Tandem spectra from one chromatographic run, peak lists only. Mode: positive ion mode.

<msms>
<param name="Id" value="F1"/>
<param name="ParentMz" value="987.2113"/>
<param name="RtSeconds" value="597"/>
<masses>99.0805 117.0923 175.1298 233.1759 389.2499 447.2964 505.3516 563.3788 621.4240 679.4595 680.4634 737.5035 795.5436 796.5414 853.5914 854.5989 902.0922 912.6321 969.6829 984.7253 985.2323 987.2081</masses>
<heights>168 153 153 113 210 252 131 286 174 276 122 338 252 129 228 152 108 127 141 199 133 999</heights>
</msms>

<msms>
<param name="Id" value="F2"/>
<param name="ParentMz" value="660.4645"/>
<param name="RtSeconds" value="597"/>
<masses>81.0311 99.0805 117.0889 175.1338 233.1767 247.8310 267.1715 273.1929 331.2069 371.2409 379.2616 389.2505 447.2953 467.3121 505.3328 563.3813 657.4399 657.4908 657.5328 657.7778 658.1137 658.4519</masses>
<heights>330 312 287 266 243 322 233 257 247 370 305 338 561 312 399 409 999 297 320 629 600 270</heights>
</msms>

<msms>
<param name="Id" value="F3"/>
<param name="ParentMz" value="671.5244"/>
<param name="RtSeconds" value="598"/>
<masses>387.2524 388.2534 667.4565 667.7914 668.1274 668.4619 668.7977 669.1284 669.4371 669.4960 669.9326 671.5239</masses>
<heights>173 34 73 973 999 579 180 64 40 47 47 193</heights>
</msms>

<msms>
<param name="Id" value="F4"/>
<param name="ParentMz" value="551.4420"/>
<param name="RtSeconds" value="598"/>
<masses>87.0455 95.0846 142.9383 177.0939 209.1441 215.1401 224.1785 234.0917 264.1916 295.2006 298.3462 319.2216 356.3730 365.1495 409.2782 471.3633 485.4674 523.4310 537.4914 540.0206 549.4957 551.4418</masses>
<heights>89 68 80 80 108 66 68 103 85 103 89 63 71 82 63 80 63 82 66 73 82 999</heights>
</msms>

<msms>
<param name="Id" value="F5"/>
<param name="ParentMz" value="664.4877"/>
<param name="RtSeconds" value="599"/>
<masses>81.0319 87.0440 99.0811 115.0777 117.0917 186.1244 215.1475 233.1745 247.8336 267.1783 305.8728 325.2215 389.2497 409.2701 438.2849 447.2929 467.3116 496.3297 505.3352 563.3755 621.4205 662.4648</masses>
<heights>415 384 571 386 744 584 417 399 730 686 658 393 666 668 477 999 588 444 680 584 621 405</heights>
</msms>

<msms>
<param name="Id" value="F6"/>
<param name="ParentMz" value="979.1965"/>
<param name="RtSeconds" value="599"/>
<masses>87.0457 99.0823 117.0908 157.1231 175.1344 186.1239 215.1478 233.1741 244.1665 360.2483 389.2580 447.2899 505.3296 563.3776 679.4567 737.5027 796.5500 853.5875 974.6699 975.1660 975.6602 976.1641</masses>
<heights>509 271 403 181 311 306 198 273 234 169 350 246 176 273 408 299 188 256 471 999 693 478</heights>
</msms>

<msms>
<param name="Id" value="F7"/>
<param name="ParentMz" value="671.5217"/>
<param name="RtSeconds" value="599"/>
<masses>387.2494 667.4555 667.7899 668.1257 668.4592 668.7933 669.1302 669.4314 671.5244</masses>
<heights>124 86 999 988 538 204 79 50 149</heights>
</msms>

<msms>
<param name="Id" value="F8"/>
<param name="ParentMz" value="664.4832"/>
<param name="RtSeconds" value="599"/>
<masses>81.0314 87.0447 99.0801 101.0959 117.0911 175.1340 186.1235 233.1745 244.1654 247.8295 267.1769 325.2198 363.9138 380.2473 389.2547 438.2879 447.2927 467.3099 496.3324 505.3369 563.3748 621.4229</masses>
<heights>467 485 461 452 999 532 694 467 541 435 740 570 461 536 680 534 759 570 579 719 740 763</heights>
</msms>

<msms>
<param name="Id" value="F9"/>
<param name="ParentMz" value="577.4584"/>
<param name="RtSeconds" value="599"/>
<masses>87.0456 101.0681 101.0977 142.9380 229.1425 235.1280 261.1802 282.2785 295.2064 337.1064 454.9787 507.0146 574.3561 574.3962 574.4470 574.4974 574.8979 575.3629 575.4035 575.4637 575.5469 577.4614</masses>
<heights>119 113 101 140 98 116 153 165 309 189 92 95 104 189 122 101 134 278 440 409 92 999</heights>
</msms>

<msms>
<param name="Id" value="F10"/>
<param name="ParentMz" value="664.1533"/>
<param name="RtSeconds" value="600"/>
<masses>81.0311 99.0806 117.0907 175.1329 186.1243 215.1449 233.1749 244.1667 247.8308 267.1783 273.1863 305.8721 325.2198 389.2535 409.2678 438.2869 447.2901 467.3085 467.8175 505.3347 563.3807 621.4208</masses>
<heights>420 550 913 470 819 418 492 535 902 999 538 595 524 746 561 705 753 733 420 459 581 494</heights>
</msms>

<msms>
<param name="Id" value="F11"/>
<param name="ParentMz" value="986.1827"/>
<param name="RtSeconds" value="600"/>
<masses>87.0441 99.0805 117.0902 157.1214 175.1320 389.2520 447.2942 505.3350 563.3744 621.4173 679.4573 737.5025 738.5043 795.5448 796.5390 853.5819 911.6170 965.6530 966.1534 969.6801 984.2001 986.1849</masses>
<heights>674 364 471 257 216 241 647 491 639 433 626 760 420 449 213 417 341 394 382 325 289 999</heights>
</msms>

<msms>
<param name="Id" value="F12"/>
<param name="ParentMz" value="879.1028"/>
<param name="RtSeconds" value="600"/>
<masses>102.0748 115.0747 365.2760 510.8299 595.4262 597.3815 772.3128 844.1881 855.5167 855.5915 856.6033 857.1581 875.5690 875.6241 875.8086 876.1285 876.5328 876.6505 876.9348 877.1239 877.5995 879.1003</masses>
<heights>43 52 45 49 60 49 45 43 42 81 79 48 53 49 41 165 63 169 59 120 43 999</heights>
</msms>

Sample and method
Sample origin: Homo sapiens
Mass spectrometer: maXis
Material: feces
Study: Danone fermentation study
